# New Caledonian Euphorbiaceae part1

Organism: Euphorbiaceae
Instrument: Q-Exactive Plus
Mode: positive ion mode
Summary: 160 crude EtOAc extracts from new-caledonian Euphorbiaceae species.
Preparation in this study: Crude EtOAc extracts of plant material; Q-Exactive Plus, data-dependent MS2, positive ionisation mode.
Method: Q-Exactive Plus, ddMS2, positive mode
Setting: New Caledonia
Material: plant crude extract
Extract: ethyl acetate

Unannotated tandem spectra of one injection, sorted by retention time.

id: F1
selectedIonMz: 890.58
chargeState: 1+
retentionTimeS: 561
moz: [532.242, 533.245, 561.239, 560.236, 516.246, 504.247, 531.239, 593.265, 592.262, 505.250, 517.250, 486.237, 550.251, 551.256]
RelativeIntensity: [100, 89, 50, 49, 38, 38, 34, 33, 31, 30, 29, 28, 28, 26]

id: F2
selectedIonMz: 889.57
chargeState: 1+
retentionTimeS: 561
moz: [532.242, 531.239, 560.236, 516.247, 504.247, 592.263, 533.245, 559.234, 550.252, 486.239, 503.243, 549.247, 515.243, 591.259]
RelativeIntensity: [100, 58, 53, 35, 34, 32, 28, 26, 26, 25, 22, 22, 22, 17]

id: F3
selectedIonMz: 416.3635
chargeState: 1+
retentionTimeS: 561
moz: [151.075, 150.067, 191.106, 177.091, 152.081, 416.364, 57.070, 205.122, 163.075, 192.110, 135.081, 71.086, 164.083, 85.102]
RelativeIntensity: [100, 31, 26, 12, 8, 8, 5, 4, 3, 3, 3, 3, 3, 2]

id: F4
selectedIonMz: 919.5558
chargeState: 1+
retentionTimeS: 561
moz: [547.234, 641.260, 607.255, 563.228, 503.249, 613.266, 552.271, 267.148, 535.237, 268.156, 519.243, 579.261, 548.241, 623.251]
RelativeIntensity: [100, 71, 63, 63, 62, 56, 46, 38, 36, 35, 34, 34, 33, 33]

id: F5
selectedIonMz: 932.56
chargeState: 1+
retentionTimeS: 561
moz: [547.234, 548.237, 503.245, 607.254, 575.228, 531.239, 504.249, 501.228, 608.257, 576.229, 519.240, 502.228, 635.248, 520.245]
RelativeIntensity: [100, 68, 50, 41, 37, 28, 27, 27, 22, 19, 18, 18, 18, 17]

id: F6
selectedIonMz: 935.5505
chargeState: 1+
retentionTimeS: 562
moz: [565.245, 519.241, 491.202, 551.228, 503.249, 623.249, 493.223, 564.238, 492.211, 501.231, 563.231, 537.216, 566.245, 536.245]
RelativeIntensity: [100, 62, 47, 36, 36, 35, 30, 25, 24, 24, 24, 20, 19, 19]

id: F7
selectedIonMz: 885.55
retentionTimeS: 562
moz: [547.233, 503.243, 607.254, 579.260, 501.228, 549.249, 548.241, 534.225, 475.208, 521.260, 491.203, 502.237, 535.276, 519.239]
RelativeIntensity: [100, 78, 33, 30, 20, 16, 12, 12, 11, 10, 9, 8, 6, 6]

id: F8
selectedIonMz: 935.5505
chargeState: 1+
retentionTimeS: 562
moz: [565.245, 519.242, 566.248, 491.202, 493.222, 492.212, 503.250, 623.250, 520.245, 551.226, 564.235, 501.231, 563.228, 536.248]
RelativeIntensity: [100, 61, 56, 47, 43, 39, 38, 35, 28, 26, 25, 25, 25, 23]

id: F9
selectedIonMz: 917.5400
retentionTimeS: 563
moz: [551.266, 552.274, 639.244, 535.235, 479.251, 607.255, 597.232, 517.226, 523.229, 475.213, 579.230, 491.203, 69.070, 547.243]
RelativeIntensity: [100, 40, 22, 14, 12, 11, 10, 9, 8, 8, 8, 7, 7, 7]

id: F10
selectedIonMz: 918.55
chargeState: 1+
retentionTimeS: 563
moz: [551.267, 552.272, 607.255, 547.234, 641.261, 535.233, 563.227, 613.265, 597.234, 503.250, 267.148, 579.262, 268.156, 517.224]
RelativeIntensity: [100, 74, 70, 67, 43, 40, 37, 37, 37, 36, 31, 28, 26, 26]

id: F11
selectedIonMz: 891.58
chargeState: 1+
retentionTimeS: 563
moz: [533.245, 534.247, 532.241, 561.239, 562.242, 505.250, 517.250, 593.266, 560.236, 516.246, 504.246, 551.255, 487.242, 594.268]
RelativeIntensity: [100, 70, 65, 55, 39, 36, 34, 33, 31, 28, 28, 28, 26, 26]

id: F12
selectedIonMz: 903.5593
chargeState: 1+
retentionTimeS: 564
moz: [565.244, 538.256, 503.245, 537.250, 521.256, 566.248, 547.233, 519.239, 504.251, 491.202, 607.255, 492.206, 501.229, 466.233]
RelativeIntensity: [100, 88, 74, 69, 36, 33, 32, 26, 22, 21, 19, 17, 13, 12]

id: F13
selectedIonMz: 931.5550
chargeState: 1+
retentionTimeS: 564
moz: [547.233, 503.246, 607.254, 575.228, 501.228, 531.240, 548.238, 635.249, 537.252, 519.241, 579.260, 565.243, 529.224, 557.217]
RelativeIntensity: [100, 43, 37, 36, 27, 26, 22, 18, 16, 16, 12, 11, 11, 11]

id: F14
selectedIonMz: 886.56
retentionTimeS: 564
moz: [531.239, 559.233, 503.244, 515.244, 591.259, 549.249, 547.233, 485.233, 521.259, 548.239, 609.270, 475.209, 541.222, 607.254]
RelativeIntensity: [100, 52, 48, 33, 33, 27, 23, 23, 13, 13, 13, 11, 9, 8]

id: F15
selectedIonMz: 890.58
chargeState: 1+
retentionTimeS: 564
moz: [532.242, 533.245, 561.239, 560.237, 516.247, 531.239, 504.247, 505.250, 550.251, 593.266, 486.237, 592.263, 517.250, 551.256]
RelativeIntensity: [100, 96, 53, 52, 38, 38, 37, 32, 32, 32, 30, 30, 30, 27]

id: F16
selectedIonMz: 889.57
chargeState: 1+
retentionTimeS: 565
moz: [532.242, 531.239, 560.236, 516.247, 504.247, 592.262, 533.245, 559.233, 550.252, 486.239, 515.243, 503.243, 549.247, 485.232]
RelativeIntensity: [100, 54, 53, 34, 34, 30, 30, 28, 27, 24, 23, 21, 20, 17]

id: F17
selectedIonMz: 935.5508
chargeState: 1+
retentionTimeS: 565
moz: [565.244, 519.241, 491.202, 492.214, 623.250, 551.229, 501.231, 493.224, 503.240, 563.229, 564.239, 595.255, 537.200, 253.133]
RelativeIntensity: [100, 63, 44, 39, 36, 27, 26, 25, 24, 22, 21, 19, 19, 16]

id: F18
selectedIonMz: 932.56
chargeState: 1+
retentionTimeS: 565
moz: [547.233, 548.237, 503.246, 607.253, 575.227, 608.258, 531.238, 501.228, 504.250, 576.231, 635.248, 502.240, 537.250, 519.239]
RelativeIntensity: [100, 65, 47, 38, 35, 27, 24, 23, 22, 21, 20, 17, 16, 16]

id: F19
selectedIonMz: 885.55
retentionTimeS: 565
moz: [547.233, 503.243, 607.254, 579.259, 501.228, 549.249, 548.240, 534.225, 475.208, 491.204, 521.261, 502.237, 519.239, 535.277]
RelativeIntensity: [100, 77, 33, 30, 21, 17, 13, 12, 12, 9, 9, 9, 6, 6]

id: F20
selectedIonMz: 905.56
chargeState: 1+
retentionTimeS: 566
moz: [538.254, 539.260, 566.247, 504.248, 503.244, 565.244, 548.238, 521.252, 537.252, 567.250, 522.259, 505.253, 520.243, 608.257]
RelativeIntensity: [100, 83, 80, 74, 47, 38, 35, 35, 34, 32, 31, 23, 20, 19]

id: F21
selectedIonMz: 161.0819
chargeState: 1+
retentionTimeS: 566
moz: [161.082, 120.056, 121.064, 93.045, 79.029, 134.071, 68.050, 80.037, 138.066, 96.045, 95.061, 119.061, 54.034, 133.063]
RelativeIntensity: [100, 74, 42, 30, 25, 16, 15, 9, 8, 7, 7, 6, 5, 5]

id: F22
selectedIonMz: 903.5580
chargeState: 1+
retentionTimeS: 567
moz: [565.244, 503.246, 537.250, 538.257, 519.238, 547.233, 566.247, 491.201, 492.210, 521.257, 504.253, 607.251, 501.230, 520.243]
RelativeIntensity: [100, 71, 59, 58, 51, 41, 33, 32, 29, 29, 25, 22, 21, 21]

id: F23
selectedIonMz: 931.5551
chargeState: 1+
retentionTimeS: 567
moz: [547.233, 575.228, 607.255, 503.245, 501.228, 531.239, 635.249, 548.238, 519.241, 537.251, 557.216, 565.245, 529.222, 603.223]
RelativeIntensity: [100, 39, 38, 35, 25, 25, 23, 22, 16, 15, 14, 13, 13, 12]

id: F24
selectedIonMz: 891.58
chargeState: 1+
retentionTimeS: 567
moz: [533.244, 532.242, 534.247, 561.239, 562.242, 517.250, 560.236, 505.250, 593.264, 516.246, 551.254, 504.246, 594.268, 487.242]
RelativeIntensity: [100, 66, 65, 52, 40, 37, 32, 31, 30, 29, 27, 27, 26, 24]

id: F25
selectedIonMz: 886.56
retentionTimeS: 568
moz: [531.238, 559.233, 503.243, 591.259, 515.243, 549.249, 485.233, 547.233, 609.269, 521.259, 475.209, 548.239, 541.222, 459.216]
RelativeIntensity: [100, 52, 41, 33, 32, 25, 22, 17, 13, 12, 10, 10, 8, 6]

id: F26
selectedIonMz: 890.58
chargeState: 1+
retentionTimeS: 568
moz: [532.241, 533.244, 560.236, 561.239, 531.238, 593.265, 516.246, 504.247, 517.250, 550.250, 505.250, 551.256, 486.237, 592.262]
RelativeIntensity: [100, 88, 47, 47, 33, 32, 31, 31, 30, 27, 27, 25, 25, 25]

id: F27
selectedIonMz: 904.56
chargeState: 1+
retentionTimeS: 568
moz: [538.255, 565.243, 503.245, 537.250, 566.246, 504.250, 547.233, 539.261, 521.254, 520.242, 519.237, 548.237, 492.206, 607.254]
RelativeIntensity: [100, 77, 74, 65, 61, 47, 39, 37, 36, 35, 31, 30, 28, 24]

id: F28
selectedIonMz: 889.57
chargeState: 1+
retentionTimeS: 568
moz: [532.242, 531.239, 560.237, 516.247, 504.248, 592.263, 533.246, 559.234, 486.239, 550.253, 515.244, 503.244, 485.233, 549.247]
RelativeIntensity: [100, 55, 52, 35, 32, 30, 29, 28, 25, 25, 23, 21, 19, 18]

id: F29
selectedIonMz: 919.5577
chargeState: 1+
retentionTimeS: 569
moz: [547.235, 607.258, 503.251, 563.230, 579.262, 641.262, 613.268, 548.243, 535.234, 517.231, 519.244, 549.253, 597.235, 267.148]
RelativeIntensity: [100, 64, 56, 46, 38, 37, 36, 36, 36, 34, 26, 25, 25, 24]

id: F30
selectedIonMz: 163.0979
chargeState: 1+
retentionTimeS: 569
moz: [122.072, 163.098, 54.035, 136.087, 81.045, 121.064, 95.061, 80.037, 123.079, 97.077, 135.105, 121.076, 140.082, 82.053]
RelativeIntensity: [100, 97, 91, 62, 53, 11, 11, 8, 6, 4, 4, 4, 3, 2]
